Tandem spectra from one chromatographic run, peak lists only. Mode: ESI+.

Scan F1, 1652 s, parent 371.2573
371.2596:369
205.0678:43
204.0748:94
203.0715:1000
202.0638:277
153.0890:29

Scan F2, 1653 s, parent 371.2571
371.2596:365
205.0678:44
204.0747:94
203.0715:1000
202.0637:276
153.0890:28

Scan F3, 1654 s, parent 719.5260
374.2598:24
373.2589:148
372.2624:603
371.8751:24
371.6704:31
371.2592:1000
204.0746:24
203.0713:274

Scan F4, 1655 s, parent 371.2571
371.2598:371
205.0679:46
204.0748:92
203.0715:1000
202.0638:287
153.0890:28

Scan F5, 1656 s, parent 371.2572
371.2597:370
205.0679:45
204.0749:94
203.0715:1000
202.0638:287
153.0890:29

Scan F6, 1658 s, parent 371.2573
371.2595:371
205.0678:48
204.0748:96
203.0715:1000
202.0638:278
153.0890:30

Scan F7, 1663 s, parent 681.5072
373.2595:75
372.2629:289
371.2593:1000
203.0715:178

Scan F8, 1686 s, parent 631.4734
330.2327:22
329.2312:146
328.2362:577
327.8113:26
327.2329:1000
159.0451:106

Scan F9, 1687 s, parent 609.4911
307.2483:105
306.2538:421
305.8091:22
305.2508:1000
266.2031:32
265.2003:239
264.2069:836
263.7223:46
263.2980:49
263.2034:1000
217.1618:22
95.0158:21
77.0052:69

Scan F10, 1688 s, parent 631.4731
330.2327:23
329.2310:155
328.2362:598
327.8114:28
327.3380:20
327.2328:1000
159.0451:110

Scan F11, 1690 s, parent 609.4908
307.2481:112
306.2538:432
305.8091:23
305.2507:1000
266.2031:33
265.2003:248
264.2068:855
263.8713:20
263.7223:49
263.2980:52
263.2044:1000
217.1619:23
95.0158:22
77.0052:73

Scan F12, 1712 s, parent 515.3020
515.3047:114
485.2762:275
484.2820:264
483.2781:752
448.3050:352
447.3015:992
429.2911:80
420.3105:115
419.3066:332
405.2916:107
404.2955:86
402.2801:119
377.2227:242
363.2075:235
334.2169:106
315.2274:126
313.2302:361
295.1812:310
225.0666:84
211.0867:89
172.0590:121
171.0556:1000

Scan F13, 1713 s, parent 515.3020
515.3048:116
485.2762:245
484.2810:242
483.2781:674
448.3048:319
447.3014:948
429.2907:75
420.3100:94
419.3064:301
405.2927:91
404.2955:89
402.2798:115
377.2229:248
363.2078:195
334.2169:85
315.2272:108
313.2300:332
295.1809:293
225.0665:88
211.0870:86
172.0589:126
171.0556:1000

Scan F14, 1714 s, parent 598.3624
598.3647:1000
568.3456:37
567.3417:149
566.3387:337
549.3309:73
548.3279:180
525.3304:69
524.3276:181
489.1791:126
453.3199:68
452.3161:197
421.2935:92
420.2901:316
402.2806:35
380.2948:37
314.0935:43
305.2516:151
305.0927:35
290.0928:169
264.2086:45
263.2042:278
249.0659:116

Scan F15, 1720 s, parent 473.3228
473.3251:342
471.3306:95
457.0449:115
456.0495:68
455.0461:212
453.0059:82
362.2394:230
361.2354:1000
359.2031:84
358.1989:109
318.2483:104
317.2465:374
279.1124:65
277.0294:265
261.1037:66
249.1031:119
221.1540:77
209.0713:141
197.0708:200
138.0545:70
120.0442:135
89.0600:65

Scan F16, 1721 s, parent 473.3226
473.3252:412
471.3275:39
457.0436:62
456.0511:39
455.0450:79
424.3122:35
405.1362:35
363.2424:37
362.2391:278
361.2355:1000
358.2003:58
318.2494:115
317.2457:367
307.1200:43
277.0294:122
275.1138:47
249.1030:42
214.1210:34
209.0712:133
197.0719:118
120.0445:97
89.0603:46

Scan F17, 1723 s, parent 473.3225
473.3246:592
455.0461:39
424.3132:34
405.1360:27
362.2393:223
361.2357:1000
359.2018:32
358.1996:52
318.2488:71
317.2452:370
307.1196:35
286.1811:28
277.0305:57
261.1889:31
230.1543:29
222.0756:26
209.0713:68
197.0712:110
147.0807:55
120.0444:65
111.0806:34
89.0600:26

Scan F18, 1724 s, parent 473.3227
473.3246:740
471.1741:22
455.0457:21
440.2360:30
363.2437:43
362.2398:247
361.2358:1000
359.2033:43
358.2005:72
318.2487:96
317.2459:356
307.1815:30
286.1795:33
277.0307:27
249.1034:25
235.0889:29
223.0872:36
209.0708:55
197.0717:85
147.0810:101
138.0552:23
120.0444:63

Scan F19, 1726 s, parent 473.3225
473.3242:1000
471.1830:43
439.0096:64
437.0121:61
362.2383:239
361.2356:946
359.2035:71
358.1989:177
318.2487:85
317.2458:354
286.1803:43
283.1005:42
277.0306:46
268.2985:36
209.0704:52
197.0714:119
147.0810:161
138.0549:53
120.0445:193
95.0871:44
89.0598:37
83.0847:41

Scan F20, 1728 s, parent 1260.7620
1260.7689:1000
1183.6238:7
1182.6162:8
1151.6915:8
1150.6848:28
1149.6821:92
1148.6788:150
1128.7050:14
1127.7045:22
1126.6985:24
1110.6993:7
844.4874:9
843.4812:15
715.4453:9
714.4407:26
639.3749:11
638.8703:8
595.3708:17
583.8289:10
583.3298:23
582.8275:22
532.3338:7

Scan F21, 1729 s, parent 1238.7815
1128.7040:252
1127.7008:668
1126.6974:1000
1110.6946:130
1109.6903:361
1108.6869:557
1090.6752:100
909.5745:95
908.5712:177
845.4884:110
844.4860:388
843.4827:833
825.4728:160
726.4653:127
715.4435:313
714.4402:792
696.4291:130
631.4033:239
596.3745:216
595.3708:601
532.3348:270
496.3031:144

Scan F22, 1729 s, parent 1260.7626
1260.7681:1000
1182.6180:8
1151.6813:8
1150.6848:29
1149.6847:82
1148.6780:125
1128.7024:12
1127.6968:17
1126.6975:23
1109.6865:7
1108.6870:9
845.4892:7
844.4846:13
843.4830:17
715.4451:14
714.4414:18
639.3693:9
638.8714:17
595.3705:15
583.8302:7
583.3278:18
582.8276:30

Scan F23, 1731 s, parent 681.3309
681.3348:1000
678.4850:85
663.3224:58
491.2338:57
479.2303:62
478.2262:151
468.2369:64
467.2324:212
466.2221:218
465.2180:536
447.2069:102
440.2068:69
439.1987:255
438.1944:718
437.1853:48
436.1790:68
275.1185:61
263.1155:77
262.1107:334
251.1176:60
249.1028:108
225.1280:50

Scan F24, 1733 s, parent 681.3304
681.3344:1000
679.4880:41
678.4861:82
663.3221:64
491.2336:49
479.2304:71
478.2262:151
468.2376:86
467.2334:253
466.2225:180
465.2182:452
447.2075:101
440.2073:90
439.1992:258
438.1949:696
436.1796:65
275.1186:55
263.1158:90
262.1108:298
251.1185:48
249.1025:61
235.0870:40

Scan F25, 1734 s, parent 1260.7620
1260.7690:1000
1182.6144:6
1150.6863:13
1149.6830:44
1148.6787:69
1128.7029:12
1127.7028:17
1126.6981:23
1109.6890:7
1108.6880:7
844.4868:7
843.4827:12
715.4440:8
714.4418:13
639.8742:8
639.3729:21
638.8713:22
596.3730:6
595.3724:9
583.8284:5
583.3292:12
582.8271:18

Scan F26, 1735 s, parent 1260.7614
1260.7686:1000
1182.6185:7
1150.6863:16
1149.6842:46
1148.6804:70
1128.7048:13
1127.7043:21
1126.6987:28
1110.6965:6
1108.6895:7
844.4883:7
843.4842:10
715.4412:9
714.4407:13
647.8607:5
639.8752:9
639.3734:20
638.8715:21
595.3710:8
583.3288:15
582.8255:16

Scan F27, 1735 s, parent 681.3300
681.3338:1000
678.4852:98
663.3235:70
491.2341:57
479.2301:67
478.2262:132
476.2107:48
468.2380:139
467.2335:390
466.2222:175
465.2181:442
449.2230:62
447.2075:98
441.2132:49
440.2085:164
439.1985:234
438.1947:702
436.1798:65
275.1187:79
263.1153:81
262.1107:348
249.1028:51

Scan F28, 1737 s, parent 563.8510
512.2724:49
497.3065:48
496.3032:135
494.2620:58
425.2396:42
419.2507:39
401.2410:61
383.2305:49
350.1296:99
312.1561:168
296.1972:60
294.1455:57
288.1559:45
285.2259:62
284.2227:309
257.2309:132
256.2278:858
219.1347:113
213.0876:99
201.1238:102
87.1002:49
86.0966:1000

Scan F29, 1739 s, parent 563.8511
512.2729:56
496.3035:151
494.2630:61
425.2402:52
419.2499:50
401.2401:71
383.2296:49
350.1295:85
312.1559:185
296.1978:58
294.1456:56
288.1555:52
285.2263:68
284.2227:372
257.2310:157
256.2275:893
238.2179:41
219.1342:120
213.0877:102
201.1241:107
87.0997:51
86.0965:1000

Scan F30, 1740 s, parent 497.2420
467.2262:23
466.2216:95
465.2184:273
448.2123:24
447.2080:51
427.1197:21
378.1734:20
364.1563:25
363.1499:30
263.1159:59
262.1107:206
252.1218:27
251.1178:132
250.1074:241
249.1028:1000
225.1279:66
224.0944:31
223.0838:92
222.0793:426
221.0714:25
207.1173:40
183.1170:35

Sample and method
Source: Pseudomonas aurantiaca
Mass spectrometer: maXis
Preparation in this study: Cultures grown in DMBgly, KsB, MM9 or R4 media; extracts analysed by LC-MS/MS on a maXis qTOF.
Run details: strain: PB-St2
Dataset: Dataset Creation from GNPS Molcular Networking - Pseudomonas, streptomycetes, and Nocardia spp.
